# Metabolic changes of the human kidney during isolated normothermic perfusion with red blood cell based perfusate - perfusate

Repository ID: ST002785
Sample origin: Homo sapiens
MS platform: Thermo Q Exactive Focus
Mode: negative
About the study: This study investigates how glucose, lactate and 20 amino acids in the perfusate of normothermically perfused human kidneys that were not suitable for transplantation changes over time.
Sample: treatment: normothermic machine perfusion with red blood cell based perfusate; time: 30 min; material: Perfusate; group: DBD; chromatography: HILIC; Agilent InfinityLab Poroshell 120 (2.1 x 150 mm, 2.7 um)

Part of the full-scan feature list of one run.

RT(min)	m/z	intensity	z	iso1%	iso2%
11.97	174.895	1.1e6	-	-	-
11.98	175.016	7.5e5	-	-	-
12.00	78.958	1.0e6	-	-	-
12.00	175.017	8.7e5	-	-	-
12.03	78.958	9.1e5	-	-	-
12.05	174.893	6.9e5	-	-	-
12.05	305.875	4.2e5	2	30	-
12.07	78.958	8.2e5	-	-	-
12.09	239.016	8.7e5	1	8	-
12.09	78.958	7.1e5	-	-	-
12.12	175.020	4.9e5	-	-	-
12.15	564.840	1.3e6	-	-	-
12.17	174.893	6.5e5	-	-	-
12.19	390.873	3.6e5	-	-	-
12.21	78.958	6.6e5	-	-	-
12.22	388.876	5.9e6	-	-	-
12.22	174.895	6.0e5	-	-	-
12.22	602.795	3.5e5	-	-	-
12.23	214.910	1.3e6	-	-	-
12.24	272.933	3.4e6	-	-	-
12.24	444.076	4.0e5	-	-	-
12.24	499.998	3.3e5	-	-	-
12.24	310.889	2.8e6	1	4	13
12.24	308.900	9.8e5	-	-	-
12.24	175.017	5.6e5	-	-	-
12.25	156.990	3.1e7	1	4	8
12.25	212.912	1.8e7	-	-	-
12.25	426.832	1.4e6	-	-	-
12.25	254.967	3.9e5	-	-	-
12.25	158.970	8.1e5	-	-	-
12.27	174.896	4.6e5	-	-	-
12.27	175.020	4.1e5	-	-	-
12.28	142.975	3.9e5	-	-	-
12.28	114.980	3.4e5	-	-	-
12.29	137.996	8.6e5	1	6	-
12.30	78.958	6.4e5	-	-	-
12.32	175.018	5.1e5	-	-	-
12.35	191.019	6.0e6	1	7	1
12.35	291.083	1.8e6	1	11	-
12.35	288.072	1.3e6	1	12	-
12.35	78.958	5.9e5	-	-	-
12.36	410.858	1.4e6	-	-	-
12.36	448.814	3.4e5	-	-	-
12.36	548.866	3.8e5	-	-	-
12.38	165.019	1.9e6	1	8	-
12.38	239.016	8.4e5	1	7	-
12.38	147.030	3.6e5	-	-	-
12.38	294.915	4.5e6	1	3	1
12.38	175.060	8.0e5	1	9	-
12.38	195.051	4.7e5	-	-	-
12.38	121.029	4.3e5	-	-	-
12.39	146.045	8.3e5	1	5	-
12.40	196.983	6.4e5	-	-	-
12.40	78.958	5.5e5	-	-	-
12.40	372.902	5.4e6	-	-	-
12.40	238.994	1.4e6	-	-	-
12.40	376.918	8.0e5	-	-	-
12.40	432.840	7.9e5	-	-	-
12.40	316.897	6.9e5	-	-	-
12.40	262.955	6.7e5	-	-	-
12.41	292.926	6.2e5	1	7	-
12.41	398.900	3.2e5	-	-	-
12.42	278.986	6.7e5	-	-	-
12.43	140.971	6.0e5	-	-	-
12.44	141.061	6.4e5	-	-	-
12.44	78.958	4.8e5	-	-	-
12.45	484.024	3.6e5	1	14	-
12.45	458.922	3.4e5	-	-	-
12.46	320.996	9.4e5	1	12	-
12.46	196.938	4.6e7	-	-	-
12.46	256.959	9.3e6	-	-	-
12.46	394.884	3.6e6	-	-	-
12.46	403.000	4.1e5	-	-	-
12.46	178.972	3.5e5	-	-	-
12.47	360.988	3.9e5	-	-	-
12.47	416.866	2.7e6	-	-	-
12.47	78.958	4.4e5	-	-	-
12.48	141.063	6.7e5	-	-	-
12.48	198.943	5.1e5	-	-	-
12.48	140.972	8.7e5	-	-	-
12.49	257.963	3.3e5	-	-	-
12.50	141.061	7.9e5	-	-	-
12.50	279.945	8.6e5	-	-	-
12.52	141.063	6.7e5	-	-	-
12.52	498.869	1.2e6	-	-	-
12.52	140.971	9.1e5	1	7	-
12.53	278.941	2.5e7	-	-	-
12.53	182.012	7.0e5	-	-	-
12.53	78.958	4.1e5	-	-	-
12.54	225.024	4.6e5	-	-	-
12.54	360.944	7.4e6	-	-	-
12.54	628.935	4.1e5	-	-	-
12.54	264.926	3.8e5	-	-	-
12.55	306.026	1.4e6	-	-	-
12.55	428.103	1.4e6	-	-	-
12.55	194.906	1.2e6	-	-	-
12.55	404.908	5.6e5	-	-	-
12.55	280.945	4.7e5	-	-	-
12.55	580.872	4.3e5	-	-	-
12.55	78.958	3.7e5	-	-	-
12.55	141.017	3.5e8	1	5	1
12.55	117.929	3.5e5	-	-	-
12.56	87.009	9.0e5	-	-	-
12.56	127.001	3.6e6	-	-	-
12.56	209.004	5.2e5	-	-	-
12.56	291.007	3.7e5	-	-	-
12.57	116.928	3.1e6	-	-	-
12.57	155.032	3.8e5	-	-	-
12.57	223.020	4.0e7	1	6	-
12.57	410.987	1.5e6	-	-	-
12.57	469.029	1.3e6	1	15	-
12.57	427.018	1.1e6	-	-	-
12.57	224.999	4.4e5	-	-	-
12.57	574.993	3.9e5	1	14	-
12.57	551.031	3.5e5	-	-	-
12.57	486.911	3.3e5	-	-	-
12.58	263.012	7.8e6	1	7	2
12.58	387.026	4.9e6	1	10	3
12.58	442.948	2.9e6	-	-	-
12.58	172.958	1.0e6	-	-	-
12.58	546.932	8.2e5	-	-	-
12.58	450.084	7.6e5	-	-	-
12.58	368.976	7.1e5	-	-	-
12.58	305.023	1.8e7	-	-	-
12.58	300.923	4.0e6	-	-	-
12.58	345.015	3.7e6	1	12	-
12.58	328.984	2.4e6	1	9	5
12.58	520.851	3.8e5	-	-	-
12.58	258.986	3.7e5	-	-	-
12.59	181.009	1.6e7	-	-	-
12.59	246.981	5.1e6	1	5	-
12.59	382.926	2.3e6	1	6	-
12.59	464.930	1.6e6	-	-	-
12.59	140.972	9.1e5	-	-	-
12.59	492.990	5.7e5	1	16	-
12.59	197.942	5.3e5	-	-	-
12.59	361.947	4.4e5	1	39	-
12.59	524.951	8.3e5	-	-	-
12.59	450.979	3.7e5	-	-	-
12.60	122.022	2.1e6	-	-	-
12.61	101.981	5.5e5	-	-	-
12.61	133.051	3.2e5	-	-	-
12.62	141.061	9.2e5	-	-	-
12.62	340.915	6.8e5	-	-	-
12.62	121.031	4.7e5	-	-	-
12.62	352.945	3.8e5	-	-	-
12.63	142.996	2.5e6	-	-	-
12.63	158.939	5.3e5	-	-	-
12.63	99.006	1.1e7	-	-	-
12.63	144.975	4.8e5	-	-	-
12.65	141.062	8.3e5	-	-	-
12.65	78.958	4.2e5	-	-	-
12.66	286.973	1.1e6	-	-	-
12.67	141.061	8.3e5	-	-	-
12.69	368.081	1.1e6	-	-	-
12.70	140.972	7.6e5	-	-	-
12.71	78.958	3.7e5	-	-	-
12.73	258.913	1.2e6	-	-	-
12.73	162.960	5.4e5	-	-	-
12.73	302.902	3.8e5	-	-	-
12.74	176.983	1.0e6	-	-	-
12.74	270.942	5.3e5	-	-	-
12.74	218.920	4.1e5	-	-	-
12.75	204.970	1.8e6	-	-	-
12.75	146.966	8.8e5	-	-	-
12.75	140.972	5.9e5	-	-	-
12.77	236.931	6.9e5	-	-	-
12.77	140.971	5.0e5	-	-	-
12.80	78.958	4.2e5	-	-	-
12.82	141.061	4.6e5	-	-	-
12.83	82.030	5.0e5	-	-	-
12.85	140.971	3.7e5	-	-	-
12.87	100.985	1.1e6	-	-	-
12.88	78.958	3.5e5	-	-	-
12.88	140.973	3.7e5	-	-	-
12.90	112.985	4.3e5	-	-	-
12.92	141.062	3.2e5	-	-	-
12.93	175.060	8.3e5	-	-	-
12.94	147.029	3.4e5	-	-	-
12.94	133.014	3.3e5	-	-	-
12.97	78.958	3.3e5	-	-	-
12.97	357.103	6.9e5	1	14	-
12.97	78.959	3.3e5	-	-	-
12.98	165.019	2.1e6	-	-	-
12.98	121.029	4.6e5	-	-	-
12.99	288.072	1.8e6	1	11	2
13.02	291.083	1.8e6	-	-	-
13.02	78.958	3.7e5	-	-	-
13.02	192.023	3.6e5	-	-	-
13.06	191.019	5.1e6	-	-	-
13.16	78.958	3.3e5	-	-	-
13.35	173.009	8.5e5	-	-	-
13.38	350.920	8.2e6	-	-	-
13.45	462.042	9.1e5	1	15	-
13.59	100.985	3.5e5	-	-	-
13.90	100.985	3.5e5	-	-	-
15.05	92.034	4.1e5	-	-	-
15.90	89.024	1.4e6	-	-	-
15.95	173.104	3.3e5	-	-	-
16.04	184.136	1.3e6	1	6	-
